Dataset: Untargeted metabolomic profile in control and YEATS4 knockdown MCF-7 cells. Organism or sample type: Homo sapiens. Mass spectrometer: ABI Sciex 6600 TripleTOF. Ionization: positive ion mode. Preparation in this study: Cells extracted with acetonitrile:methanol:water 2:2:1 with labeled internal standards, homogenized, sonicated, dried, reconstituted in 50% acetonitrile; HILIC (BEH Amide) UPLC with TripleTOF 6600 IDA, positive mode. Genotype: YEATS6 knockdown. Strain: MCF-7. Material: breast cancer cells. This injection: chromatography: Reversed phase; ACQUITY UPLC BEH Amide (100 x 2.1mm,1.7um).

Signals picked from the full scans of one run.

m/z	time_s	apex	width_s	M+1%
661.051	480	1.9e3	3	-
610.217	480	1.4e3	6	-
863.815	480	1.5e4	3	-
863.926	480	1.5e4	3	-
971.417	480	1.4e4	3	87
864.040	480	1.1e4	3	-
972.047	480	9.5e3	3	-
258.120	480	8.9e3	21	-
1110.194	480	8.1e3	3	-
701.089	480	7.6e3	4	126
971.297	480	7.5e3	3	38
864.153	480	6.7e3	3	-
1110.620	480	6.3e3	3	-
1110.055	480	5.1e3	3	-
864.259	480	5.1e3	3	-
972.170	480	4.8e3	3	-
998.870	480	4.8e3	3	-
974.159	480	4.2e3	2	-
1113.485	480	2.6e3	4	-
672.701	480	2.3e3	3	-
974.789	480	2.1e3	4	-
536.190	480	2.0e3	4	-
310.098	480	1.8e3	10	-
237.202	480	1.5e3	4	-
341.044	480	1.5e3	9	-
1036.889	481	9.6e3	3	-
508.022	481	9.4e3	21	19
1018.040	481	6.3e3	3	79
1018.294	481	6.3e3	3	72
205.162	481	5.6e3	7	-
136.935	481	3.0e3	35	-
444.047	481	2.9e3	15	-
509.025	481	2.0e3	5	-
84.046	481	2.0e3	13	-
234.916	481	1.9e3	22	-
681.625	481	1.1e4	3	-
681.877	481	8.1e3	3	-
908.163	481	6.0e3	4	97
682.376	481	2.9e3	2	-
345.098	481	2.0e3	6	-
901.491	481	1.8e3	4	-
176.967	481	1.6e3	25	-
470.161	481	1.6e3	14	-
953.751	482	8.6e3	3	101
759.002	482	5.4e3	2	-
824.457	482	2.3e3	3	-
224.085	482	2.0e3	27	-
235.098	482	1.6e3	6	-
474.070	482	1.5e3	15	-
610.209	482	1.5e3	8	-
953.500	483	5.9e3	3	144
820.950	483	4.4e3	3	-
826.449	483	4.0e3	3	-
404.045	483	3.0e3	5	-
821.200	483	2.2e3	3	-
400.166	483	1.7e3	6	-
887.370	483	1.4e3	3	-
247.103	483	1.3e4	10	-
991.267	483	5.2e3	3	-
332.575	483	3.5e3	10	-
140.006	483	3.0e3	109	-
892.329	483	2.8e3	4	-
1002.369	483	2.6e3	8	-
134.031	483	2.6e3	18	-
835.473	483	2.5e3	6	121
835.305	483	1.9e3	5	114
237.206	483	1.9e3	11	-
364.082	483	1.8e3	4	-
502.022	483	1.5e3	13	-
340.041	484	7.4e3	20	-
264.059	484	6.9e3	12	-
258.672	484	3.7e3	5	-
1002.569	484	3.5e3	5	-
484.996	484	2.8e3	10	-
284.043	484	2.6e3	36	-
899.832	484	2.3e3	3	160
870.346	484	2.3e3	4	39
1002.763	484	2.2e3	4	-
846.341	484	2.0e3	4	-
839.474	484	1.8e3	4	-
240.179	485	4.8e3	3	-
369.263	485	2.7e3	5	-
851.305	485	2.1e3	3	-
304.109	485	2.0e3	11	-
459.632	485	1.5e3	3	55
467.270	485	1.4e3	3	-
162.117	485	2.9e3	13	-
248.106	485	2.8e3	8	-
233.645	485	2.1e3	3	-
241.916	485	1.9e3	4	-
706.399	486	3.9e3	2	-
1057.090	486	3.5e3	3	136
306.228	486	2.4e3	6	-
351.250	486	2.3e3	4	-
310.101	486	1.8e3	30	-
345.264	486	1.7e3	5	-
177.963	486	1.4e3	14	-
878.862	487	6.1e3	3	-
575.118	487	3.9e3	3	-
405.021	487	2.3e3	6	-
